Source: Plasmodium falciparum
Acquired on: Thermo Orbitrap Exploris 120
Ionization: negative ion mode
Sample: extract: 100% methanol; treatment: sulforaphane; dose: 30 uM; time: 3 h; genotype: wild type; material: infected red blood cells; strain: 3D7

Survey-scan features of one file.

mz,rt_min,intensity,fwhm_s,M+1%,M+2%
114.936,0.14,4.1e5,8,-,-
132.868,0.17,1.9e5,6,-,-
165.041,0.32,2.2e5,12,-,-
89.024,0.46,7.5e5,9,-,-
165.041,0.50,2.2e5,17,-,-
587.202,0.52,8.3e4,9,-,-
106.944,0.53,2.4e5,5,-,-
132.868,0.53,1.5e5,4,-,-
165.041,0.79,2.2e5,9,-,-
165.041,0.90,2.3e5,20,-,-
89.024,0.91,7.7e5,92,3,-
114.936,0.93,2.8e5,18,-,-
116.929,0.96,4.1e5,52,-,-
116.929,1.04,3.9e5,6,-,-
114.936,1.08,2.5e5,6,-,-
94.981,1.13,4.6e5,36,-,-
116.929,1.16,3.9e5,9,-,-
114.936,1.19,2.6e5,8,-,-
165.041,1.31,2.1e5,8,-,-
165.041,1.39,2.2e5,5,-,-
94.981,1.48,5.1e5,16,-,-
165.041,1.51,2.2e5,22,-,-
114.936,1.54,2.7e5,30,-,-
76.970,1.89,7.3e4,73,-,-
93.020,1.89,7.0e4,127,-,-
94.981,2.06,6.9e5,29,-,-
198.954,2.08,8.3e4,93,-,-
116.929,2.09,4.5e5,11,-,-
114.936,2.11,2.4e5,25,-,-
276.932,2.14,7.6e4,24,-,-
94.981,2.15,7.2e5,5,-,-
85.949,2.23,4.9e5,4,-,-
83.058,2.23,3.4e5,3,-,-
677.443,2.23,1.6e5,8,31,-
663.426,2.24,1.8e5,8,30,-
691.458,2.24,7.6e4,7,-,-
873.459,2.26,1.3e5,11,-,-
399.188,2.26,1.1e5,6,-,-
772.569,2.26,7.0e4,10,-,-
819.519,2.29,4.4e5,9,61,-
781.505,2.29,2.5e5,10,-,-
400.253,2.29,1.3e5,28,-,-
785.536,2.29,1.2e5,5,-,-
791.488,2.31,3.8e5,10,64,-
85.613,2.31,2.3e5,10,-,-
88.616,2.31,2.2e5,10,-,-
88.503,2.31,1.9e5,10,-,-
666.060,2.31,1.7e5,18,-,-
847.444,2.31,1.4e5,12,60,-
874.463,2.31,1.4e5,9,-,-
644.472,2.31,1.3e5,10,-,-
742.475,2.31,1.0e5,9,-,-
389.270,2.31,1.0e5,20,-,-
295.182,2.31,9.0e4,12,-,-
91.282,2.31,7.9e4,7,-,-
82.834,2.32,8.1e5,11,-,-
473.283,2.32,6.9e5,13,33,-
86.061,2.32,6.1e5,10,-,-
85.501,2.32,5.4e5,11,-,-
88.392,2.32,4.5e5,10,-,-
757.504,2.32,4.4e5,8,-,-
85.837,2.32,3.6e5,11,-,-
82.946,2.32,3.4e5,11,-,-
917.641,2.32,3.0e5,12,-,-
85.277,2.32,2.0e5,10,-,-
319.231,2.32,2.0e5,15,-,-
293.196,2.32,1.9e5,15,-,-
82.611,2.32,1.9e5,10,-,-
83.281,2.32,1.3e5,11,-,-
732.488,2.32,1.3e5,13,-,-
125.900,2.32,1.1e5,12,-,-
563.505,2.32,1.1e5,11,-,-
817.503,2.32,1.1e5,15,81,-
85.389,2.32,9.6e4,8,-,-
88.168,2.32,9.4e4,9,-,-
88.727,2.32,9.1e4,7,-,-
471.289,2.32,9.1e4,4,-,-
463.265,2.32,8.8e4,8,-,-
307.212,2.32,8.8e4,10,-,-
622.488,2.32,8.7e4,10,-,-
446.281,2.32,7.8e4,7,-,-
845.428,2.32,7.1e4,8,-,-
83.170,2.34,7.0e5,11,-,-
909.550,2.34,3.4e5,11,51,-
783.520,2.34,2.9e5,11,-,-
727.529,2.34,2.0e5,10,-,-
493.336,2.34,1.9e5,12,45,-
475.265,2.34,1.4e5,14,-,-
667.063,2.34,1.4e5,6,-,-
86.172,2.34,1.2e5,12,-,-
717.471,2.34,1.0e5,8,56,-
729.474,2.34,9.7e4,7,-,-
919.647,2.34,9.4e4,9,-,-
641.573,2.34,9.2e4,18,-,-
332.174,2.34,7.8e4,7,-,-
456.284,2.34,7.5e4,10,-,-
514.333,2.35,7.1e5,13,20,-
701.514,2.35,4.8e5,18,-,-
86.173,2.35,2.4e5,47,-,-
881.519,2.35,2.1e5,14,77,-
479.320,2.35,1.8e5,11,35,-
417.769,2.35,1.6e5,19,73,-
460.297,2.35,1.6e5,11,81,-
741.472,2.35,1.5e5,10,-,-
755.487,2.35,1.3e5,8,-,-
427.285,2.35,1.2e5,11,-,-
765.472,2.35,1.2e5,14,-,-
92.838,2.35,8.9e4,11,-,-
99.009,2.35,8.3e4,11,-,-
699.498,2.37,7.6e5,51,44,-
855.503,2.37,3.1e5,13,54,-
831.503,2.37,3.1e5,11,-,-
731.487,2.37,2.5e5,8,-,-
830.498,2.37,1.9e5,10,-,-
391.753,2.37,1.9e5,15,-,-
474.257,2.37,1.9e5,10,-,-
459.289,2.37,1.7e5,10,43,-
561.489,2.37,1.2e5,8,-,-
450.257,2.37,1.1e5,10,-,-
86.285,2.37,9.8e4,26,-,-
307.166,2.37,9.1e4,16,-,-
92.950,2.37,8.8e4,15,-,-
402.745,2.37,8.6e4,7,-,-
89.947,2.37,8.1e4,9,-,-
653.302,2.37,7.7e4,8,-,-
857.519,2.38,6.7e5,14,56,-
90.060,2.38,4.9e5,22,-,-
780.483,2.38,4.7e5,11,38,-
911.566,2.38,4.0e5,22,59,-
655.422,2.38,3.3e5,12,43,-
403.753,2.38,2.7e5,12,54,-
696.470,2.38,2.4e5,14,-,-
90.171,2.38,2.1e5,17,-,-
918.645,2.38,1.9e5,13,-,-
722.484,2.38,1.8e5,13,-,-
89.836,2.38,1.8e5,13,-,-
92.726,2.38,1.4e5,16,-,-
854.498,2.38,1.2e5,11,-,-
367.224,2.38,1.1e5,18,-,-
87.169,2.38,1.1e5,11,-,-
580.339,2.38,8.9e4,6,-,-
907.534,2.38,8.8e4,8,-,-
321.210,2.38,8.0e4,8,-,-
826.524,2.38,7.3e4,5,-,-
596.472,2.38,6.8e4,10,-,-
404.761,2.40,6.8e5,17,50,-
756.482,2.40,2.8e5,14,30,-
719.466,2.40,1.7e5,13,-,-
379.753,2.40,1.4e5,16,65,-
1007.732,2.40,1.2e5,11,-,-
461.249,2.40,8.9e4,10,-,-
555.442,2.40,7.8e4,14,-,-
86.945,2.40,7.3e4,6,-,-
832.514,2.41,5.9e5,14,-,-
723.498,2.41,5.5e5,17,51,-
416.761,2.41,2.6e5,14,77,-
87.393,2.41,2.3e5,20,-,-
421.227,2.41,2.2e5,16,-,-
725.514,2.41,1.4e5,18,-,-
392.255,2.41,1.3e5,15,-,-
790.551,2.41,1.3e5,8,-,-
849.550,2.41,1.1e5,19,-,-
87.505,2.41,8.6e4,15,-,-
87.617,2.41,6.9e4,13,-,-
791.537,2.43,8.0e5,15,-,-
697.292,2.43,7.0e5,11,43,10
695.466,2.43,5.3e5,14,-,-
392.761,2.43,4.1e5,17,49,-
721.481,2.43,4.0e5,13,-,-
564.345,2.43,2.7e5,10,38,-
455.280,2.43,1.8e5,14,-,-
669.450,2.43,1.3e5,15,-,-
693.450,2.43,9.9e4,13,-,-
697.482,2.44,4.4e5,23,45,-
309.175,2.44,2.5e5,12,-,-
396.218,2.44,1.9e5,13,-,-
395.244,2.44,1.7e5,10,-,-
990.677,2.44,1.2e5,8,-,-
397.227,2.44,8.5e4,5,-,-
671.466,2.46,7.6e5,20,48,-
353.200,2.46,2.0e5,14,-,-
457.296,2.46,1.2e5,15,-,-
328.156,2.46,9.3e4,18,-,-
125.899,2.46,9.0e4,24,-,-
383.353,2.46,8.2e4,9,-,-
93.020,2.46,7.9e4,7,-,-
1003.689,2.47,1.7e5,10,78,-
814.552,2.47,1.4e5,14,-,-
341.196,2.47,1.4e5,26,-,-
1017.705,2.47,1.1e5,13,79,-
1012.767,2.47,1.0e5,14,-,-
394.270,2.47,9.0e4,13,-,-
989.673,2.49,1.9e5,11,-,-
749.492,2.50,4.1e5,14,41,-
317.139,2.50,3.0e5,25,-,-
265.148,2.52,7.8e5,26,-,-
717.486,2.52,3.6e5,15,51,-
1011.763,2.52,1.4e5,15,-,-
1009.748,2.52,1.4e5,17,-,-
779.527,2.52,1.2e5,20,-,-
81.833,2.52,9.1e4,47,-,-
403.249,2.52,8.2e4,17,-,-
393.769,2.53,1.5e5,20,-,-
645.451,2.53,1.5e5,28,-,-
516.331,2.53,8.1e4,4,-,-
754.313,2.55,2.9e5,29,-,-
337.206,2.55,1.2e5,33,-,-
854.556,2.55,9.9e4,17,-,-
298.156,2.56,3.0e5,27,-,-
865.573,2.56,1.7e5,20,-,-
283.274,2.56,1.7e5,7,-,-
657.510,2.56,1.3e5,26,-,-
510.292,2.56,1.1e5,13,-,-
199.090,2.56,9.2e4,9,-,-
249.150,2.58,6.4e5,26,19,-
255.224,2.61,2.9e5,10,-,-
248.080,2.61,2.1e5,15,-,-
562.521,2.61,1.7e5,46,-,-
509.289,2.62,3.6e5,30,-,-
284.210,2.62,2.4e5,30,-,-
710.477,2.62,1.4e5,43,-,-
277.145,2.64,2.5e5,26,-,-
311.238,2.64,1.6e5,28,-,-
755.316,2.64,1.3e5,25,-,-
479.374,2.64,1.2e5,23,-,-
535.493,2.64,1.2e5,22,-,-
513.310,2.64,1.2e5,33,-,-
655.422,2.64,1.1e5,7,-,-
88.040,2.64,1.1e5,16,-,-
93.618,2.64,9.3e4,31,-,-
681.530,2.64,8.4e4,8,-,-
736.322,2.64,7.9e4,5,-,-
312.291,2.65,6.3e5,31,22,-
894.587,2.65,3.2e5,34,-,-
330.252,2.65,2.4e5,24,-,-
522.489,2.65,1.5e5,42,-,-
281.258,2.65,1.4e5,7,-,-
649.505,2.65,1.3e5,15,-,-
313.079,2.65,1.2e5,56,-,-
93.842,2.65,7.5e4,5,-,-
636.493,2.67,3.1e5,37,-,-
683.490,2.67,2.6e5,25,45,-
508.474,2.67,2.5e5,29,-,-
636.529,2.67,1.3e5,22,-,-
161.046,2.67,1.0e5,7,-,-
685.505,2.68,6.4e5,36,60,-
655.495,2.68,2.1e5,20,51,-
367.358,2.68,1.7e5,43,-,-
709.505,2.68,1.1e5,11,-,-
483.273,2.70,6.8e5,28,27,-
659.490,2.70,6.6e5,30,46,-
841.544,2.70,4.9e5,39,-,-
687.521,2.70,3.9e5,37,45,-
295.182,2.70,3.0e5,6,-,-
254.221,2.70,2.3e5,26,-,-
657.474,2.70,1.9e5,27,34,-
713.537,2.70,1.5e5,33,-,-
631.495,2.70,1.5e5,5,-,-
538.510,2.70,1.2e5,11,-,-
793.541,2.72,7.4e5,45,-,-
309.170,2.72,7.2e5,24,22,-
635.490,2.72,6.5e5,38,-,-
637.541,2.72,5.5e5,48,-,-
635.526,2.72,3.5e5,16,-,-
711.521,2.72,2.7e5,29,55,-
283.274,2.72,2.4e5,9,-,-
639.512,2.72,2.0e5,20,-,-
752.525,2.72,2.0e5,53,-,-
633.510,2.72,2.0e5,31,-,-
295.264,2.72,1.9e5,23,-,-
297.280,2.72,1.8e5,25,-,-
816.313,2.72,1.7e5,29,-,-
560.336,2.72,1.4e5,19,-,-
242.221,2.72,1.4e5,30,-,-
281.258,2.72,1.4e5,10,-,-
510.292,2.72,1.2e5,6,-,-
91.063,2.72,1.1e5,47,-,-
629.479,2.72,9.1e4,9,-,-
688.493,2.73,5.6e5,55,-,-
195.139,2.73,3.9e5,23,-,-
388.155,2.73,2.2e5,40,-,-
895.591,2.73,2.1e5,26,-,-
298.247,2.73,1.1e5,64,-,-
840.567,2.73,1.1e5,45,-,-
93.021,2.73,1.1e5,25,-,-
209.155,2.73,7.3e4,12,-,-
538.522,2.75,2.1e5,56,-,-
309.222,2.75,2.0e5,28,-,-
802.560,2.75,1.8e5,46,-,-
659.526,2.75,1.7e5,36,-,-
662.537,2.75,1.4e5,6,-,-
241.145,2.75,1.2e5,14,-,-
721.501,2.75,1.1e5,47,-,-
588.367,2.75,9.8e4,15,-,-
805.544,2.75,9.3e4,26,-,-
623.490,2.75,9.3e4,5,-,-
228.205,2.76,4.8e5,39,-,-
336.327,2.76,2.6e5,45,-,-
534.489,2.76,2.4e5,31,-,-
271.228,2.76,2.2e5,11,-,-
309.280,2.76,1.6e5,27,-,-
651.521,2.76,1.4e5,36,-,-
836.594,2.76,1.2e5,5,-,-
287.238,2.76,1.1e5,25,-,-
537.508,2.78,7.0e5,43,-,-
871.591,2.78,6.9e5,48,-,-
866.556,2.78,5.4e5,41,65,-
250.145,2.78,3.6e5,27,-,-
302.221,2.78,3.4e5,33,-,-
220.147,2.78,3.0e5,20,-,-
213.186,2.78,2.9e5,27,-,-
897.606,2.78,2.8e5,39,-,-
306.252,2.78,2.3e5,36,-,-
313.165,2.78,2.0e5,27,-,-
327.233,2.78,1.9e5,40,-,-
299.259,2.78,1.6e5,24,-,-
84.948,2.78,1.6e5,53,-,-
790.522,2.78,1.5e5,11,-,-
681.510,2.78,1.5e5,38,-,-
400.253,2.78,1.2e5,7,-,-
497.289,2.78,1.2e5,11,-,-
266.151,2.78,1.1e5,26,-,-
367.224,2.78,9.9e4,13,-,-
856.571,2.78,9.6e4,17,-,-
609.474,2.79,1.6e5,35,-,-
830.555,2.79,1.4e5,39,-,-
339.327,2.79,1.4e5,38,-,-
789.528,2.79,1.1e5,22,-,-
74.025,2.79,1.0e5,6,-,-
609.510,2.81,2.2e5,23,-,-
778.559,2.81,1.7e5,53,-,-
633.474,2.81,1.6e5,38,-,-
307.264,2.81,1.4e5,22,-,-
641.516,2.81,1.3e5,16,-,-
731.544,2.81,1.2e5,5,-,-
823.581,2.82,6.5e5,47,-,-
790.540,2.82,5.4e5,48,-,-
267.233,2.82,4.8e5,30,30,-
270.252,2.82,2.6e5,36,-,-
805.580,2.82,2.5e5,46,-,-
225.186,2.82,2.0e5,20,-,-
681.531,2.82,1.1e5,13,-,-
90.952,2.84,2.6e5,51,-,-
804.540,2.84,2.0e5,36,-,-
790.560,2.84,1.4e5,27,-,-
854.556,2.84,1.2e5,5,-,-
803.563,2.84,9.8e4,30,-,-
611.526,2.85,4.1e5,46,41,-
255.242,2.85,3.8e5,31,-,-
750.508,2.85,1.4e5,34,-,-
281.259,2.85,1.4e5,8,-,-
331.264,2.85,1.1e5,42,-,-
419.257,2.85,1.0e5,17,-,-
874.611,2.85,9.4e4,11,-,-
539.524,2.85,8.7e4,4,-,-
898.611,2.85,7.5e4,6,-,-
257.240,2.87,5.9e5,28,-,-
702.508,2.87,3.1e5,49,-,-
94.066,2.87,1.6e5,49,-,-
836.593,2.87,1.3e5,40,-,-
756.555,2.87,1.2e5,6,-,-
747.564,2.87,1.1e5,11,-,-
299.202,2.88,3.8e5,28,-,-
255.224,2.88,3.3e5,17,-,-
172.142,2.88,2.6e5,19,-,-
239.202,2.88,1.6e5,23,-,-
656.498,2.88,1.2e5,5,-,-
215.165,2.88,1.1e5,20,-,-
91.398,2.88,1.1e5,42,-,-
687.480,2.88,8.1e4,11,-,-
185.155,2.90,5.2e5,23,-,-
524.300,2.90,3.8e5,25,33,-
780.539,2.90,3.4e5,41,48,-
520.268,2.90,2.5e5,21,-,-
616.471,2.90,1.9e5,36,-,-
315.197,2.90,1.5e5,14,-,-
169.123,2.90,1.5e5,20,-,-
789.576,2.90,1.4e5,37,-,-
310.174,2.90,1.4e5,15,-,-
566.552,2.90,1.2e5,31,-,-
648.621,2.90,9.9e4,8,-,-
701.533,2.90,9.5e4,7,-,-
814.553,2.90,8.4e4,5,-,-
801.555,2.90,7.8e4,6,-,-
82.169,2.90,7.3e4,4,-,-
801.577,2.91,6.3e5,31,38,-
896.603,2.91,4.7e5,38,-,-
872.602,2.91,4.2e5,48,-,-
201.150,2.91,2.6e5,14,-,-
544.268,2.91,1.6e5,29,-,-
662.536,2.91,1.5e5,11,-,-
253.145,2.91,1.4e5,32,-,-
726.509,2.91,1.4e5,55,-,-
826.560,2.91,1.3e5,6,-,-
542.253,2.91,9.9e4,8,-,-
93.842,2.91,9.7e4,27,-,-
85.029,2.91,8.9e4,12,-,-
91.287,2.93,5.4e5,48,-,-
804.576,2.93,5.1e5,48,-,-
114.936,2.93,4.4e5,10,-,-
